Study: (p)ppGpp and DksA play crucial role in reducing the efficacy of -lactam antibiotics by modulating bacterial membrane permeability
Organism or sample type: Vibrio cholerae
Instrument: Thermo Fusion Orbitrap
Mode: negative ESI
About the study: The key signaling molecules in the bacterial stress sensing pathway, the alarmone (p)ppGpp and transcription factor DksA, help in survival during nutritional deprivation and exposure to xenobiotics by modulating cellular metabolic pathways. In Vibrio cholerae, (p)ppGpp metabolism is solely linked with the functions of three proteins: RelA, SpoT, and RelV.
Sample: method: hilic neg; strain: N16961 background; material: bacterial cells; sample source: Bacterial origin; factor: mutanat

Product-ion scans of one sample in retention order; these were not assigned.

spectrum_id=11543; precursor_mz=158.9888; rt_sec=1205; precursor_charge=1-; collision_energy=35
59.0135, 100;
60.9926, 4;
61.0176, 5
END

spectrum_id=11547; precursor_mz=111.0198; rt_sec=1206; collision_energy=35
69.9544, 64;
75.9500, 49;
105.9027, 51;
111.0196, 100
END

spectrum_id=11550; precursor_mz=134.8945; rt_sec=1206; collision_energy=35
54.0607, 11;
59.0134, 30;
68.9395, 12;
99.9253, 43;
134.8941, 100
END

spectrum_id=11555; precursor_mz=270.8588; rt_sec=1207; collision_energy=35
59.0135, 100;
115.0058, 72;
117.0944, 63;
132.9458, 90;
197.1511, 88
END

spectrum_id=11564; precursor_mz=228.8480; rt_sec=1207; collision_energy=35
59.0134, 100;
68.0405, 39;
152.1606, 32;
169.9288, 35;
195.1617, 36;
198.8648, 35
END

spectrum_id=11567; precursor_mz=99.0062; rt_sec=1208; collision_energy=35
51.6797, 23;
55.3585, 21;
58.8788, 22;
59.0134, 44;
60.9926, 100;
73.2959, 22;
80.0190, 26;
80.1441, 24;
83.3896, 21
END

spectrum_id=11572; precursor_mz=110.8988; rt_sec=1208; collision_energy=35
60.1079, 89;
64.4594, 89;
65.6937, 94;
103.8678, 100
END

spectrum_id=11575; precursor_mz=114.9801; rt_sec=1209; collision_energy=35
55.2320, 100;
59.0133, 92;
62.3992, 93;
69.4178, 98;
76.2713, 92;
84.4716, 93;
85.1287, 93;
87.6811, 88;
95.1123, 96
END

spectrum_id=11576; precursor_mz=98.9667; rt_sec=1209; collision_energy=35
53.0589, 19;
59.0134, 42;
60.9928, 100;
89.9700, 18
END

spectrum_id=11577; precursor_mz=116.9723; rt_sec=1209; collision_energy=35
59.0134, 91;
69.0463, 48;
73.0290, 73;
99.9253, 100
END

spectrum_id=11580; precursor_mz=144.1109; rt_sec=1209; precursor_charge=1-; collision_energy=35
52.4170, 43;
61.9879, 100;
74.6458, 30;
88.7384, 30;
107.7646, 37;
108.3789, 36;
138.6118, 36
END

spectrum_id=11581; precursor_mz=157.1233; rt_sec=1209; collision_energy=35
59.0135, 100
END

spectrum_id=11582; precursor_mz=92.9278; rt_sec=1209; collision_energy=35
59.0135, 52;
60.0306, 26;
65.0140, 100;
74.8827, 30
END

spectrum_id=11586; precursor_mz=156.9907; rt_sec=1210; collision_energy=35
59.0135, 100
END

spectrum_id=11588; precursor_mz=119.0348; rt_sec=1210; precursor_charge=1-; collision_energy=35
59.0135, 100
END

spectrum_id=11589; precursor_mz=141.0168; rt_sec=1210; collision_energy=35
59.0135, 100
END

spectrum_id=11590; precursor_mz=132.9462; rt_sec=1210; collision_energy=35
56.1593, 18;
57.7441, 19;
59.0136, 100;
64.0317, 25;
68.2792, 18;
74.8295, 17;
81.0736, 19;
111.1715, 19;
124.4066, 19
END

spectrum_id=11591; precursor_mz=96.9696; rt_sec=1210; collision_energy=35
53.7239, 8;
60.9928, 100;
63.6666, 7;
67.6852, 7;
71.4622, 6;
72.7972, 6;
79.8051, 9;
89.5971, 7;
94.5488, 7
END

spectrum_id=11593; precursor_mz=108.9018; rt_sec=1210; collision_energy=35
65.4989, 90;
68.4117, 84;
91.1047, 100
END

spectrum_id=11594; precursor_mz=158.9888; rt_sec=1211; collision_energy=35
59.0135, 100;
60.9928, 8;
61.0176, 4
END

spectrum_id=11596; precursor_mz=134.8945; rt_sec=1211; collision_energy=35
53.8990, 17;
57.9613, 17;
59.0133, 50;
78.1140, 19;
99.9253, 38;
134.8943, 100
END

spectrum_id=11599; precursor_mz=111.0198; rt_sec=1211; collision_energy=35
58.6534, 73;
62.2883, 65;
79.3737, 58;
111.0195, 100
END

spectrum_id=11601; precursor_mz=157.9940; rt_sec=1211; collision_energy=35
59.0135, 100;
60.0168, 31
END

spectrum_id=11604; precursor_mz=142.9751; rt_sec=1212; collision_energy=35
55.0530, 3;
59.0135, 100;
60.0530, 3;
63.0142, 3;
80.9164, 8;
88.9681, 3;
93.0256, 3;
99.0056, 3
END

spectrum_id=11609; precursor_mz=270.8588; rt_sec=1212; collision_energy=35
55.0487, 57;
59.0133, 100;
144.8144, 58;
144.9935, 64;
233.0585, 63;
264.8549, 66
END

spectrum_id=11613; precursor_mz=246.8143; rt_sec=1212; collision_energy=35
105.0122, 27;
108.9015, 100;
149.9726, 25;
173.8783, 28;
175.0760, 37;
176.0838, 37
END

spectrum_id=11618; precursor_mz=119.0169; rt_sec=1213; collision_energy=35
59.0135, 100
END

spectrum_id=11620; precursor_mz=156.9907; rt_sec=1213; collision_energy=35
59.0135, 100
END

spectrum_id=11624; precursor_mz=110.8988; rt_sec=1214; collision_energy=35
52.2100, 79;
53.5488, 69;
59.4766, 100;
61.8168, 80;
64.7445, 71;
66.4804, 75;
80.0128, 73;
87.3381, 84;
91.6394, 81;
93.5016, 98;
96.2570, 86
END

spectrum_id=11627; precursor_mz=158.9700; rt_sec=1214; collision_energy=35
59.0135, 100;
60.0167, 4;
60.9928, 8;
61.0176, 4
END

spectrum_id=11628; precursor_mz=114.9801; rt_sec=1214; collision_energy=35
54.3290, 74;
59.0134, 74;
64.6726, 89;
65.1794, 78;
83.9896, 74;
91.2916, 74;
99.9373, 85;
103.3612, 100
END

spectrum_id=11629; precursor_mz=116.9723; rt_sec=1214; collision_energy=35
59.0134, 98;
75.0082, 59;
79.9448, 62;
84.8675, 39;
97.9857, 45;
99.9251, 100
END

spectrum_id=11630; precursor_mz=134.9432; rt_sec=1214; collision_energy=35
59.0134, 70;
99.9253, 100;
107.0361, 38;
107.0499, 53;
109.1385, 28;
124.1442, 26
END

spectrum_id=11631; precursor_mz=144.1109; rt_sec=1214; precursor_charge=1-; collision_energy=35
53.3108, 82;
61.9879, 92;
82.2226, 71;
84.7252, 85;
85.6916, 69;
85.7982, 75;
86.7484, 80;
102.7233, 74;
106.5223, 74;
144.1107, 100
END

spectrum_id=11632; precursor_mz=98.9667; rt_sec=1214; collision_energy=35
51.9992, 20;
57.8882, 19;
59.0135, 39;
60.9928, 100;
70.0030, 19
END

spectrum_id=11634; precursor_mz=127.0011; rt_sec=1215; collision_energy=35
51.2300, 24;
57.4518, 24;
59.0134, 100;
66.9968, 31;
77.4860, 28;
122.4155, 27
END

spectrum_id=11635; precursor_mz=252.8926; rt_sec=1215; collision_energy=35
59.0134, 100;
66.9294, 30;
110.0032, 39;
234.9817, 32;
245.0002, 33
END

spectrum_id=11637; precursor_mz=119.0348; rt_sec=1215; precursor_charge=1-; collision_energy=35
59.0135, 100
END

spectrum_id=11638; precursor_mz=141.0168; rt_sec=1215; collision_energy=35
59.0135, 100
END

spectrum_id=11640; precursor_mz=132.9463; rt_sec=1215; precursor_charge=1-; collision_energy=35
50.9652, 13;
55.6229, 11;
59.0135, 100;
71.5998, 11;
83.7681, 11;
89.7013, 11;
102.7492, 14;
112.6808, 11;
127.2979, 11;
127.3327, 13
END

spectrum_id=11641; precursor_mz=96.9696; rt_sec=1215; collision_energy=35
51.0785, 6;
60.9928, 100;
78.9587, 7
END

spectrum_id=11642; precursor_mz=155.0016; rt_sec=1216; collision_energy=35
59.0135, 100
END

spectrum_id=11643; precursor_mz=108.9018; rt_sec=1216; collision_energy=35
51.4112, 95;
53.8040, 87;
55.5964, 89;
56.0402, 82;
63.1496, 82;
67.2798, 83;
68.1058, 93;
78.5134, 95;
86.8442, 100;
105.8204, 87;
106.2308, 81
END

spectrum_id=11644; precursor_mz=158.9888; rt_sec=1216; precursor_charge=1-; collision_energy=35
59.0135, 100;
60.0167, 3;
60.9927, 7;
61.0178, 6
END

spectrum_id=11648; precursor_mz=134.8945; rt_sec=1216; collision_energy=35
58.0734, 10;
59.0134, 22;
62.0016, 12;
70.0422, 10;
90.9354, 13;
99.9253, 34;
134.8942, 100
END

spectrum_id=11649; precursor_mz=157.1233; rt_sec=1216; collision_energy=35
59.0135, 100
END

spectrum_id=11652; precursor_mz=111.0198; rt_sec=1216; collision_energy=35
50.6195, 86;
60.5407, 85;
64.9246, 100;
69.2517, 86;
75.5599, 81;
101.0853, 82;
106.6688, 78;
111.0192, 85
END

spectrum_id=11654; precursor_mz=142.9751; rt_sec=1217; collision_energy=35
59.0135, 100;
64.9954, 3;
80.9164, 10;
99.0061, 4
END

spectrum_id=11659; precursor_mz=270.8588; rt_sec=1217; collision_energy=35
56.0688, 90;
78.9861, 83;
104.0566, 90;
117.9079, 84;
149.1551, 88;
161.0586, 100
END

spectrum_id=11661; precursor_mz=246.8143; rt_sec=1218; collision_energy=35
57.9070, 33;
108.9013, 100;
115.0324, 27;
143.1108, 32;
147.0817, 33;
175.0761, 48;
176.0835, 66;
196.0919, 30
END

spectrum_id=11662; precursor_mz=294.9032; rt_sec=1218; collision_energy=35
50.7650, 11;
51.1369, 11;
59.0135, 100;
74.3180, 10;
142.8427, 12;
143.6285, 12;
173.5545, 45
END

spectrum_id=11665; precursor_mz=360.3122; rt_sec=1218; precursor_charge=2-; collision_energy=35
59.0135, 100;
108.9012, 7;
110.8983, 5;
121.5202, 5;
158.2098, 5;
199.4460, 5;
217.3728, 5;
236.8606, 25;
278.8377, 5;
330.8213, 6;
340.0856, 5;
455.2300, 5;
477.1804, 5;
494.0145, 4
END

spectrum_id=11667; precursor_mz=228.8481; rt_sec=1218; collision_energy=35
57.9438, 39;
59.0134, 100;
84.9738, 42;
119.0868, 43;
214.9034, 42
END

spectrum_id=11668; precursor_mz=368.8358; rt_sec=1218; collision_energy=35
59.0134, 85;
63.8834, 66;
70.0218, 60;
132.9459, 100;
156.9906, 70;
199.8165, 72;
287.1777, 85;
337.0854, 83
END

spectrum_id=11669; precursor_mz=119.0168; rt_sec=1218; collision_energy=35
59.0135, 100
END

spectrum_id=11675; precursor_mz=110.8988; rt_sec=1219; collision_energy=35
63.0217, 75;
66.1907, 100;
80.6263, 79;
86.1607, 79;
98.5465, 82;
107.2665, 96
END

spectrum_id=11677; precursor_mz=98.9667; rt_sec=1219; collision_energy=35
51.0336, 18;
53.5792, 19;
57.0925, 21;
59.0133, 30;
60.9928, 100;
68.6901, 19;
80.8115, 19;
90.7677, 20
END

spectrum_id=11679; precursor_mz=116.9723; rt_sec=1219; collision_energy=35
59.0134, 91;
73.0291, 42;
99.9253, 100
END

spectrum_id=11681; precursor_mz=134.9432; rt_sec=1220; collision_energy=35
59.0134, 79;
90.9353, 46;
99.9253, 100
END

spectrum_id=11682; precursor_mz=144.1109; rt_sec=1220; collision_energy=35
52.4320, 54;
59.8402, 54;
72.3274, 51;
144.1107, 100
END

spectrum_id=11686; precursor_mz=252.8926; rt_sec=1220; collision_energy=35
51.8043, 43;
59.0135, 73;
61.4057, 38;
68.9226, 50;
126.3309, 44;
171.2761, 51;
173.5549, 100;
177.6499, 43;
185.7406, 44
END

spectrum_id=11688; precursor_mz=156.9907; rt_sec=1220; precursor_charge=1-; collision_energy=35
59.0135, 100
END

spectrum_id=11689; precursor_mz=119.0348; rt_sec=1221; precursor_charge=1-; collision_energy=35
59.0135, 100
END

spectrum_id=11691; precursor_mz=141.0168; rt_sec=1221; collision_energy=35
59.0135, 100
END

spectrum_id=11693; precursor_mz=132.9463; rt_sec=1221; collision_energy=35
56.0761, 17;
59.0135, 100;
65.9406, 22;
124.9103, 22
END

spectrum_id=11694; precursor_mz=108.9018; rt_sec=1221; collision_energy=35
68.9969, 91;
77.8936, 100;
78.3403, 85;
102.2645, 81;
106.1996, 96
END

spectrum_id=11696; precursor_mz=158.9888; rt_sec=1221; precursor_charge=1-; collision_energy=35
59.0135, 100;
60.9928, 9;
61.0175, 4
END

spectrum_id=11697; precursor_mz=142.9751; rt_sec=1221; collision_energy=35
59.0135, 100;
80.9162, 5;
99.0058, 4;
110.8448, 3;
126.9465, 3
END

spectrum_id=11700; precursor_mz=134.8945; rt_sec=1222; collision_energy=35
59.0134, 44;
68.9560, 17;
80.0220, 18;
99.9252, 57;
134.8942, 100
END

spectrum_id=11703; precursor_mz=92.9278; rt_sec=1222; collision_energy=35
59.0134, 100;
65.0140, 60;
80.1031, 54
END

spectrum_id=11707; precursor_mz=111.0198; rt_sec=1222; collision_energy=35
60.6117, 53;
67.6026, 50;
69.7377, 52;
76.7522, 59;
84.5671, 48;
86.4353, 49;
87.6984, 57;
108.4124, 51;
109.0323, 52;
111.0193, 100
END

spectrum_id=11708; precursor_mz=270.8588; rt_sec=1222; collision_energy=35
59.0134, 100;
80.9048, 81;
128.1058, 80;
132.9454, 92;
169.1363, 90;
211.9735, 94;
240.8298, 91
END

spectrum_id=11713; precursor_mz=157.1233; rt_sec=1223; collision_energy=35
59.0135, 100
END

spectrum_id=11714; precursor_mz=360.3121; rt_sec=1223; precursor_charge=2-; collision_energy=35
52.1504, 17;
52.6277, 18;
59.0135, 95;
60.4358, 18;
79.8279, 19;
90.6817, 17;
108.9014, 27;
110.8988, 23;
124.8082, 18;
236.8605, 100;
294.9805, 18;
296.7910, 17;
331.9404, 18;
510.3244, 20
END

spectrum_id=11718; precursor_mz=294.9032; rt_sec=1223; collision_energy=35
53.4713, 14;
53.5359, 12;
56.3471, 14;
59.0136, 100;
85.5799, 16;
105.2870, 12;
112.7970, 15;
163.7509, 13;
164.2735, 13;
196.8702, 16;
208.2006, 16;
245.3830, 17;
254.4962, 14
END

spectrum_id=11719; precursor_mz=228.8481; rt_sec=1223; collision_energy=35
53.6682, 35;
58.2482, 44;
59.0133, 100;
124.9417, 38;
131.7626, 39;
162.3483, 38;
163.4230, 39
END

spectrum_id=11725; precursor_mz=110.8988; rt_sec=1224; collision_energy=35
55.2607, 89;
62.2347, 89;
70.1363, 87;
77.8131, 94;
78.4169, 98;
78.7470, 100;
94.2068, 85
END

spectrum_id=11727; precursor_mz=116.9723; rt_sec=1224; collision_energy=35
59.0134, 92;
85.0453, 46;
99.9252, 100;
104.8751, 48;
109.0959, 46
END

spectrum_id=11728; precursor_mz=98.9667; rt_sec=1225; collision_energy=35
59.0134, 43;
60.9927, 100;
79.9468, 18;
82.9098, 21
END

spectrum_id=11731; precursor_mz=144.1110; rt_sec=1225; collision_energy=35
58.0162, 58;
60.0195, 46;
61.9880, 73;
84.9885, 48;
137.8997, 47;
144.1106, 100
END

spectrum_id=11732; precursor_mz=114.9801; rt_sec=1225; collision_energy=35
58.0636, 100;
59.0134, 93;
62.0213, 83;
64.9067, 84;
89.9862, 81;
90.0215, 89
END

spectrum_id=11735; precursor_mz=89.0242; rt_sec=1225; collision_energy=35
63.2439, 81;
68.7922, 87;
71.0002, 83;
72.7406, 88;
89.0239, 100
END

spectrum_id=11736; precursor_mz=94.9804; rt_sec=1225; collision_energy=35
75.5169, 13;
76.9696, 100;
80.1512, 17;
94.9801, 21
END

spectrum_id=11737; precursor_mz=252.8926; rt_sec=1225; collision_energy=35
59.0134, 100;
149.9990, 53;
150.0178, 45;
153.0931, 40;
228.1767, 43
END

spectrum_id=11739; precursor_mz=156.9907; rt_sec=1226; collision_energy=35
59.0135, 100
END

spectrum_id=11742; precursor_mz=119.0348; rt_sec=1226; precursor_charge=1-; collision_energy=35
59.0135, 100
END

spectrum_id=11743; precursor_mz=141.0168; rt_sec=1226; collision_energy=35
59.0135, 100
END

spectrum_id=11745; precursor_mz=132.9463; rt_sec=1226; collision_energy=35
52.7654, 17;
57.0919, 18;
58.8055, 17;
59.0135, 100;
59.9191, 16;
66.5406, 20;
118.7441, 21
END

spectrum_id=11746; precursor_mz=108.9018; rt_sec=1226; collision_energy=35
50.1926, 97;
52.7081, 87;
55.7172, 84;
56.1881, 93;
71.7699, 100;
90.8725, 91;
105.4692, 94
END

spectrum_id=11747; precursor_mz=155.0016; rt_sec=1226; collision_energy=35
59.0135, 100
END

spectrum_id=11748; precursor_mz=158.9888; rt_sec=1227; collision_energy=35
59.0135, 100;
60.9927, 9;
61.0176, 4
END
